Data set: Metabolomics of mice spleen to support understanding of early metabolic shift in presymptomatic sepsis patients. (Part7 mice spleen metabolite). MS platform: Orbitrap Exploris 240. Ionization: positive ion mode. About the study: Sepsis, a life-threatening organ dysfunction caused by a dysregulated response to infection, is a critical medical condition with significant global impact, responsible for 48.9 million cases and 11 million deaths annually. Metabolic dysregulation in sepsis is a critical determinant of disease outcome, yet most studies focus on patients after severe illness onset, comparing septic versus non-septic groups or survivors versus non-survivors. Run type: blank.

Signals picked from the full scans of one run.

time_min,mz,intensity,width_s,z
12.30,127.112,6.9e4,26,-
12.31,495.345,6.3e4,10,-
12.31,230.183,5.7e4,6,-
12.32,543.842,8.3e4,41,-
12.32,210.110,7.3e4,7,-
12.32,143.070,5.4e4,3,-
12.33,642.479,2.0e5,7,1
12.33,422.347,8.8e4,15,-
12.33,229.143,6.1e4,11,-
12.33,268.227,5.8e4,7,-
12.33,503.799,5.6e4,8,-
12.34,526.431,2.8e5,7,1
12.34,97.101,6.2e4,12,-
12.35,193.143,8.7e4,115,-
12.35,225.185,7.5e4,14,-
12.35,183.174,6.4e4,12,-
12.36,482.405,3.0e5,7,-
12.36,535.335,9.0e4,14,-
12.36,287.258,8.8e4,11,-
12.36,113.096,8.2e4,22,-
12.36,246.178,8.0e4,6,-
12.36,521.773,6.8e4,4,-
12.36,670.233,6.4e4,5,-
12.36,207.174,6.2e4,3,-
12.36,285.206,5.7e4,7,-
12.37,309.240,9.3e4,30,-
12.37,434.852,7.5e4,5,-
12.37,440.382,7.5e4,7,-
12.37,237.185,6.7e4,11,-
12.37,760.464,6.2e4,14,-
12.37,359.243,5.6e4,7,-
12.38,598.453,2.7e5,8,1
12.38,135.102,7.4e4,9,-
12.38,323.916,6.5e4,26,-
12.38,185.154,6.4e4,4,-
12.38,119.086,6.1e4,16,-
12.38,148.097,6.1e4,9,-
12.39,385.379,2.0e5,7,-
12.39,483.409,9.9e4,5,-
12.39,331.889,6.7e4,14,-
12.41,246.862,7.7e4,28,-
12.41,230.183,6.9e4,13,-
12.41,518.813,6.8e4,30,-
12.41,579.361,6.7e4,9,-
12.41,288.290,6.5e4,9,-
12.42,289.274,2.9e5,11,-
12.42,466.374,1.3e5,6,-
12.42,306.300,6.6e4,4,-
12.42,538.539,6.5e4,5,-
12.42,143.070,6.2e4,16,-
12.42,157.085,5.7e4,12,-
12.43,438.379,3.0e5,7,-
12.43,427.303,1.5e5,11,-
12.43,369.384,8.1e4,22,-
12.43,513.321,7.3e4,5,-
12.43,385.638,7.3e4,18,-
12.43,521.829,6.4e4,11,-
12.44,479.371,3.2e5,35,-
12.44,439.378,2.4e5,26,-
12.44,377.326,1.0e5,9,-
12.44,315.253,7.9e4,32,-
12.44,207.159,6.5e4,5,-
12.44,700.427,5.2e4,7,-
12.45,72.044,9.3e4,70,-
12.45,433.332,6.8e4,5,-
12.45,88.022,6.5e4,8,-
12.45,114.055,5.9e4,4,-
12.45,278.246,5.4e4,4,-
12.46,394.353,2.4e5,8,-
12.46,554.428,2.1e5,7,1
12.46,587.868,7.9e4,5,-
12.46,440.268,6.2e4,6,-
12.46,206.988,6.2e4,14,-
12.46,73.969,5.6e4,11,-
12.47,333.300,2.4e5,11,-
12.47,350.327,1.8e5,9,-
12.47,106.086,7.5e4,5,-
12.47,121.954,7.3e4,5,-
12.47,517.778,7.3e4,51,-
12.47,326.147,7.1e4,30,-
12.47,305.247,6.5e4,4,-
12.47,168.102,5.8e4,11,-
12.47,193.159,5.6e4,9,-
12.47,452.395,5.2e4,9,-
12.48,348.275,2.3e5,6,-
12.48,529.332,5.9e4,7,-
12.48,632.277,5.5e4,8,-
12.48,245.051,5.2e4,5,-
12.49,244.227,7.1e4,35,-
12.49,197.154,7.0e4,31,-
12.49,172.170,6.3e4,10,-
12.49,174.962,6.0e4,13,-
12.49,129.048,5.6e4,9,-
12.50,608.386,6.9e4,5,-
12.50,470.812,6.1e4,18,-
12.50,287.269,5.8e4,16,-
12.50,804.491,5.4e4,5,-
12.50,142.123,5.3e4,5,-
12.50,331.889,5.2e4,6,-
12.50,496.421,5.2e4,3,-
12.50,328.012,5.0e4,4,-
12.52,193.122,7.7e4,44,-
12.52,183.174,6.7e4,17,-
12.53,510.400,1.9e5,9,-
12.53,565.855,7.2e4,22,-
12.53,185.154,6.1e4,9,-
12.53,195.101,5.6e4,7,-
12.54,557.348,9.9e4,35,-
12.54,237.185,8.2e4,14,-
12.54,549.507,6.1e4,4,-
12.54,614.572,5.9e4,6,-
12.54,365.303,5.9e4,8,-
12.55,131.070,6.9e4,30,-
12.56,760.579,7.0e4,7,-
12.56,67.054,6.9e4,11,-
12.56,631.392,6.8e4,8,-
12.56,246.178,6.2e4,7,-
12.56,135.117,6.0e4,3,-
12.56,313.310,5.6e4,5,-
12.56,402.358,5.4e4,6,-
12.57,269.211,7.7e4,14,-
12.57,113.096,7.5e4,7,-
12.57,300.290,7.4e4,45,-
12.57,249.206,7.3e4,18,-
12.57,181.987,6.3e4,4,-
12.57,220.935,5.6e4,9,-
12.57,422.311,5.1e4,5,-
12.58,144.983,9.0e4,33,-
12.58,127.075,8.1e4,20,-
12.58,114.066,6.4e4,14,-
12.58,229.143,6.2e4,5,-
12.58,343.296,6.1e4,9,-
12.59,601.374,6.7e4,6,-
12.59,177.956,6.4e4,8,-
12.59,215.070,4.7e4,5,-
12.60,491.309,9.7e4,59,-
12.60,200.165,8.2e4,18,-
12.60,760.464,7.5e4,13,-
12.61,466.374,1.3e5,8,-
12.61,196.126,5.7e4,5,-
12.63,716.553,1.3e5,12,-
12.63,296.899,7.1e4,22,-
12.63,297.242,6.5e4,19,-
12.63,440.869,6.3e4,7,-
12.65,70.073,8.1e4,65,-
12.65,109.065,7.5e4,20,-
12.65,331.889,6.7e4,6,-
12.65,587.868,6.6e4,7,-
12.65,471.796,6.5e4,16,-
12.65,319.284,5.9e4,4,-
12.65,528.768,5.3e4,4,-
12.66,415.211,8.8e4,45,-
12.66,385.638,5.8e4,4,-
12.66,245.051,5.2e4,16,-
12.67,672.526,2.2e5,11,1
12.67,199.133,6.7e4,22,-
12.67,268.227,6.6e4,5,-
12.67,291.195,6.3e4,17,-
12.67,121.954,5.7e4,5,-
12.68,135.102,6.7e4,20,-
12.68,380.337,6.6e4,11,-
12.68,129.048,5.8e4,9,-
12.69,489.314,7.0e4,5,-
12.69,207.174,6.0e4,7,-
12.69,184.133,5.7e4,5,-
12.69,150.112,5.6e4,4,-
12.69,422.348,5.5e4,6,-
12.70,206.988,6.0e4,5,-
12.70,221.153,4.6e4,4,-
12.71,628.499,3.2e5,12,1
12.71,123.055,8.0e4,22,-
12.71,127.112,7.2e4,4,-
12.71,614.572,6.6e4,10,-
12.71,239.127,5.4e4,4,-
12.72,546.488,8.1e4,29,-
12.72,172.170,7.4e4,48,-
12.72,168.102,6.9e4,9,-
12.72,143.070,6.9e4,8,-
12.72,272.258,6.7e4,14,-
12.72,193.970,6.3e4,9,-
12.72,253.946,5.5e4,6,-
12.73,653.406,8.8e4,11,-
12.73,601.375,7.3e4,11,-
12.73,716.437,6.4e4,12,-
12.75,256.300,7.2e4,10,-
12.75,565.855,6.8e4,13,-
12.75,472.780,6.8e4,37,-
12.75,503.799,6.8e4,6,-
12.75,631.392,6.7e4,11,-
12.75,361.222,6.0e4,7,-
12.75,213.160,5.7e4,7,-
12.75,452.395,5.6e4,3,-
12.76,584.473,4.1e5,13,1
12.76,111.080,8.6e4,45,-
12.76,278.246,6.2e4,14,-
12.76,343.296,6.0e4,5,-
12.77,579.362,8.4e4,28,-
12.77,319.284,5.8e4,6,-
12.77,402.358,5.2e4,5,-
12.78,564.359,7.0e4,27,-
